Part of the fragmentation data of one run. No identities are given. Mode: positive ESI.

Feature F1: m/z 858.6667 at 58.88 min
478.5280 (45)
494.4176 (204)
602.3804 (53)
638.8776 (47)
671.6066 (45)
673.0226 (110)
673.7194 (1000)
675.6841 (103)
797.0011 (71)
798.6234 (145)
799.6793 (377)
800.7670 (356)
840.7545 (312)

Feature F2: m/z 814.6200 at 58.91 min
184.1322 (1000)
185.0764 (256)
186.0351 (84)
629.6368 (135)

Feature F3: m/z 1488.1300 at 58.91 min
603.6860 (75)
718.7712 (46)
744.6360 (1000)
758.7437 (125)
770.8198 (47)
786.6670 (140)
927.7137 (53)

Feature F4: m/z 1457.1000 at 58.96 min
340.4049 (58)
363.3584 (146)
364.3303 (153)
365.4368 (168)
390.3217 (296)
391.4099 (278)
486.5422 (42)
562.6929 (43)
563.8608 (98)
611.6374 (79)
612.7228 (95)
613.6304 (86)
614.7509 (60)
615.9492 (48)
702.8040 (142)
703.6871 (377)
704.7084 (431)
705.7507 (169)
728.6403 (61)
735.8808 (43)
737.7067 (58)
752.6671 (333)
753.6937 (841)
754.6620 (1000)
755.6482 (492)
952.0110 (54)
952.9824 (161)
954.0417 (68)
975.8182 (117)
977.0093 (139)
977.9521 (63)

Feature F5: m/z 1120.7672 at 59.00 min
264.2414 (273)
337.3502 (307)
368.3476 (201)
427.3846 (207)
479.7094 (59)
492.2732 (492)
507.2599 (287)
508.2924 (193)
518.2761 (292)
522.4796 (217)
537.8590 (196)
562.3174 (162)
614.7611 (236)
615.7351 (405)
616.9059 (337)
618.6913 (116)
633.5994 (85)
634.8228 (1000)
702.6139 (338)
778.7937 (248)
797.0522 (253)
909.0227 (284)
974.7905 (228)
987.3085 (146)
1018.7421 (151)
1024.3983 (81)
1061.9769 (243)
1084.8389 (326)
1103.1987 (117)

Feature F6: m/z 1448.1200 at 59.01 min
341.3445 (54)
364.3305 (101)
365.3153 (67)
603.6560 (487)
604.6439 (1000)
605.6787 (372)
702.6323 (231)
703.6029 (278)
704.5775 (141)
743.7020 (72)
744.6982 (509)
745.6547 (805)
746.6602 (450)
967.7013 (74)
968.9127 (121)
993.9611 (52)

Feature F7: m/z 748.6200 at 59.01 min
183.9979 (1000)
185.0027 (194)
185.9808 (71)
705.5640 (223)

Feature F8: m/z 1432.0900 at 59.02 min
339.2799 (171)
340.3358 (156)
364.3120 (192)
365.3080 (150)
390.3011 (559)
391.2985 (208)
392.4430 (70)
561.6554 (96)
562.6160 (63)
563.6442 (98)
587.7168 (109)
588.6428 (65)
589.6302 (104)
702.6357 (360)
703.6422 (694)
704.7349 (227)
711.6875 (43)
727.6062 (68)
728.6490 (474)
729.6389 (1000)
730.6255 (400)
950.9254 (105)
951.9093 (325)
952.9187 (231)
1291.2683 (50)

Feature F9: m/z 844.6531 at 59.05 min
104.1067 (97)
184.0729 (1000)
201.1560 (61)
220.1455 (58)
265.2516 (129)
321.3121 (93)
368.8559 (68)
395.3445 (73)
422.7910 (66)
471.6951 (63)
493.8650 (61)
574.7650 (64)
659.5975 (823)
682.8318 (68)
706.7627 (65)
754.0416 (63)

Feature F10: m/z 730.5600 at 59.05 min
184.0730 (492)
339.2888 (677)
340.2923 (1000)
341.2948 (598)
390.2761 (89)
391.2789 (173)
392.2824 (106)

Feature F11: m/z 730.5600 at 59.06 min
339.3268 (165)
340.3039 (234)
341.3256 (124)
390.3112 (696)
391.2987 (1000)
392.3014 (534)
711.6591 (100)
712.6561 (273)

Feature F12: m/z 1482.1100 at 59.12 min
363.3848 (71)
364.3079 (128)
389.4254 (69)
390.2882 (638)
391.3102 (303)
392.3593 (104)
486.4593 (53)
587.6445 (83)
588.6636 (110)
589.6149 (56)
611.6436 (56)
612.6512 (94)
613.7356 (96)
720.5939 (323)
721.7844 (349)
722.7285 (158)
728.7829 (489)
729.7192 (479)
730.7071 (303)
735.7209 (85)
736.6958 (53)
747.7258 (60)
752.6395 (527)
753.6317 (1000)
754.7352 (502)
760.8024 (202)
761.6896 (188)
778.7213 (68)
779.7086 (82)
780.5017 (67)
976.9657 (68)
977.9497 (166)
978.9604 (102)
1000.9934 (76)
1001.9037 (137)
1003.0055 (120)

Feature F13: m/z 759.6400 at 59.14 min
184.0455 (1000)
184.8783 (50)
617.6855 (66)
618.6479 (722)
741.7015 (157)

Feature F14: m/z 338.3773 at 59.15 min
79.0971 (40)
85.0243 (58)
97.1315 (248)
109.1364 (373)
113.1208 (88)
121.1472 (282)
125.0787 (70)
139.0722 (47)
149.1051 (448)
165.0888 (144)
177.1923 (84)
187.0929 (50)
209.1526 (69)
223.1266 (57)
247.2472 (1000)
266.1172 (109)
296.1829 (47)

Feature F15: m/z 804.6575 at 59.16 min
184.0730 (1000)
185.0768 (225)
186.0774 (159)

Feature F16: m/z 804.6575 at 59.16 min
184.0202 (939)
185.0526 (231)
186.1092 (127)
187.0048 (67)
605.4741 (173)
619.6129 (1000)
642.6329 (124)
663.7690 (85)
745.6970 (62)
786.6908 (188)

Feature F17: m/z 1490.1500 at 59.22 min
720.7126 (117)
744.6510 (775)
745.6722 (310)
746.6909 (1000)
758.6516 (137)
760.6621 (131)
770.6486 (69)
927.6771 (70)
929.6680 (51)
1431.3505 (60)

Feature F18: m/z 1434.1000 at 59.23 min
339.2664 (174)
340.7755 (59)
364.3355 (271)
365.3299 (128)
366.3877 (58)
390.3750 (234)
391.3754 (185)
392.4709 (99)
563.6903 (192)
564.7149 (73)
565.9446 (68)
587.6587 (49)
588.6650 (49)
589.7555 (67)
591.5123 (1000)
592.2921 (54)
702.6866 (359)
703.7722 (156)
704.6323 (355)
705.7269 (233)
706.7797 (67)
728.6401 (116)
729.6693 (326)
730.6877 (469)
731.6594 (244)
732.6610 (702)
951.8618 (43)
953.0004 (164)
953.8713 (186)
954.9314 (258)
981.0320 (97)
1293.1412 (47)

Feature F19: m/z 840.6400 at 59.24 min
184.0118 (1000)
184.9955 (264)
186.0202 (87)
279.9984 (74)
655.6411 (197)
781.7400 (75)

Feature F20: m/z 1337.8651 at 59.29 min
631.0160 (84)
761.4388 (51)
770.7048 (1000)
771.6375 (92)
772.6125 (200)
786.8507 (316)
800.8365 (150)
811.0089 (69)
956.7648 (70)
971.8043 (60)
1095.2880 (53)
1116.8789 (64)
1135.2329 (41)
1197.1157 (69)

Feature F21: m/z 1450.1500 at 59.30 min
392.4055 (123)
562.6987 (52)
564.8077 (56)
577.8302 (105)
603.6971 (178)
604.6633 (449)
605.7313 (318)
606.5896 (138)
607.7873 (44)
703.9714 (102)
704.8158 (63)
706.6464 (407)
718.7332 (299)
720.8204 (335)
744.6926 (373)
745.8880 (258)
746.7694 (598)
747.6837 (151)
748.6541 (1000)
759.7968 (44)
760.7811 (302)
813.9081 (138)
916.9047 (48)
929.0702 (164)
970.2290 (112)
996.9636 (192)
1010.9681 (86)
1284.1619 (51)
1309.2438 (154)

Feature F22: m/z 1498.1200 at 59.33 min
390.3560 (109)
629.6455 (1000)
655.6531 (397)
702.7708 (73)
728.7118 (293)
770.6303 (800)
796.6328 (367)
1019.0277 (149)

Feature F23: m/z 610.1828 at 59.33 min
149.0447 (232)
167.0553 (79)
221.0841 (313)
239.0947 (213)
266.9985 (47)
281.0507 (154)
283.2629 (40)
285.0092 (448)
299.0613 (292)
344.9761 (76)
355.0697 (1000)
400.9843 (138)
415.0359 (90)
418.9949 (104)

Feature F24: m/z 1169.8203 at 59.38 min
279.2568 (49)
423.1921 (85)
441.4758 (120)
455.6618 (185)
566.2900 (152)
567.4581 (82)
587.3018 (425)
603.7024 (110)
683.8478 (565)
715.6609 (266)
744.7743 (513)
748.8479 (239)
772.8218 (83)
802.7365 (137)
831.7876 (156)
852.9312 (242)
855.7161 (241)
911.4307 (160)
1000.4747 (276)
1007.9171 (236)
1023.8936 (99)
1095.4196 (87)
1110.6633 (76)
1151.9368 (1000)

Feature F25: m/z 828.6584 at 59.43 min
184.0134 (1000)
184.9723 (188)
186.0280 (50)
410.4859 (65)
465.4272 (45)
629.8065 (77)
643.7277 (702)
645.6556 (81)
648.7656 (68)
666.7275 (465)
687.7229 (158)
769.6805 (186)
770.6978 (726)
810.7004 (346)
811.7115 (98)

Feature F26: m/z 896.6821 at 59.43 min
196.2215 (101)
214.1361 (43)
294.1107 (631)
294.9819 (81)
320.1503 (123)
333.3505 (51)
336.1758 (65)
658.6521 (41)
711.7603 (326)
836.7045 (60)
838.7339 (1000)
878.8112 (258)

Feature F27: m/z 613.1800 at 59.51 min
149.0446 (352)
150.0429 (72)
151.0414 (120)
167.0551 (103)
221.0840 (330)
222.0846 (207)
223.0804 (173)
239.0944 (222)
240.0950 (156)
241.0914 (139)
242.0917 (56)
281.0507 (110)
282.0508 (94)
283.0473 (105)
284.0487 (71)
285.0089 (318)
286.0092 (301)
287.0063 (342)
288.0069 (159)
299.0613 (192)
300.0620 (198)
301.0577 (224)
302.0593 (140)
346.9742 (54)
355.0695 (421)
356.0698 (791)
357.0669 (974)
358.0670 (1000)
401.9847 (79)
402.9816 (112)
403.9820 (163)
416.0365 (65)
417.0330 (84)
418.0353 (153)
420.9934 (77)
421.9928 (116)

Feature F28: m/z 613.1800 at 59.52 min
221.1143 (49)
283.0738 (48)
284.1589 (40)
355.1438 (395)
356.1273 (725)
357.1164 (987)
358.1222 (1000)
373.1661 (57)
374.1901 (51)
580.1757 (128)
596.1406 (82)

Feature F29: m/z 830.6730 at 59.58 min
184.0127 (217)
605.5056 (49)
645.6676 (525)
668.6869 (54)
688.9768 (83)
689.7067 (1000)
772.7327 (45)
812.7650 (98)

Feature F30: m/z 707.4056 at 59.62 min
184.0363 (650)
185.0106 (42)
321.9922 (318)
333.3697 (328)
351.3459 (1000)
366.3294 (64)
367.3506 (58)
441.2897 (78)
563.7209 (51)
564.6061 (115)
565.6005 (561)
566.6148 (185)
587.5858 (167)
609.5984 (273)
688.7965 (68)
689.8069 (120)
690.4122 (468)

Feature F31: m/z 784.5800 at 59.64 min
184.0190 (489)
643.6231 (1000)
724.5942 (90)
725.5707 (270)

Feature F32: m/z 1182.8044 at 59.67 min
446.2689 (107)
478.5287 (131)
493.2677 (187)
538.3215 (110)
554.4033 (108)
580.4004 (104)
595.4633 (89)
606.2953 (107)
620.8517 (80)
634.4099 (112)
640.7584 (128)
679.0092 (263)
696.8433 (1000)
760.7009 (116)
771.1608 (124)
771.9764 (128)
813.6931 (77)
841.6041 (200)
858.1895 (81)
859.0706 (340)
900.8835 (324)
919.0063 (241)
1021.0037 (800)
1147.1545 (83)

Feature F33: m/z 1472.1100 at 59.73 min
390.3246 (81)
603.5955 (1000)
629.6124 (563)
702.6544 (130)
728.5608 (303)
744.6236 (495)
770.6470 (469)
992.9171 (141)

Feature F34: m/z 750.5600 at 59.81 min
120.9661 (197)
121.1015 (44)
145.9977 (73)
164.0079 (625)
184.0730 (620)
185.0767 (260)
186.0772 (268)
187.0807 (44)
305.2834 (64)
361.2717 (89)
390.2728 (40)
412.2579 (48)
441.2379 (102)
587.5380 (262)
609.5187 (211)
707.4974 (1000)

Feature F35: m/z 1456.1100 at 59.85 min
339.3119 (98)
364.2823 (67)
390.2721 (216)
587.5779 (151)
727.4219 (43)
728.6202 (1000)
754.6417 (41)
950.9454 (63)
976.9222 (203)

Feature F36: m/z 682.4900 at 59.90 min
264.2757 (57)
280.2971 (103)
541.6084 (62)
562.6423 (68)
646.7878 (40)
663.8345 (124)
664.7910 (1000)
665.5733 (610)
666.5752 (49)

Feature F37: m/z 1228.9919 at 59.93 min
402.1810 (52)
423.5045 (450)
548.3547 (370)
616.6853 (134)
655.3154 (86)
788.6064 (417)
789.7776 (1000)
1087.8607 (335)

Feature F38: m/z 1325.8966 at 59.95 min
439.2174 (66)
495.3776 (333)
551.4214 (213)
607.4061 (401)
663.4776 (1000)

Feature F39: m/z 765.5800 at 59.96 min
102.1275 (47)
184.0730 (1000)
185.0767 (269)
186.0776 (229)
264.2681 (257)
265.2717 (145)

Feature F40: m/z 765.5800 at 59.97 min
184.0721 (909)
185.0457 (296)
186.0250 (264)
264.2563 (491)
265.2730 (290)
584.6890 (460)
585.6562 (1000)
586.7757 (91)
587.6371 (145)
602.6256 (161)
603.7373 (269)
664.5530 (48)
667.6403 (179)
747.9856 (45)

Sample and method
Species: Homo sapiens
Instrument: LTQ Orbitrap Velos
Study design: Lipidomics of primary human airway epithelial cells infected with recombinant icMERS-CoV or mock-treated, sampled over a 0 to 48 h time course. The design compares infected with time-matched mock cells to define the host lipid response.
Treatment: icMERS-CoV infection
Method: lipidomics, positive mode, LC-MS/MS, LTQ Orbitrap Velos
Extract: MPLEx chloroform/methanol, lipid phase
Time: 0 h
Material: primary human airway epithelial cells
Project: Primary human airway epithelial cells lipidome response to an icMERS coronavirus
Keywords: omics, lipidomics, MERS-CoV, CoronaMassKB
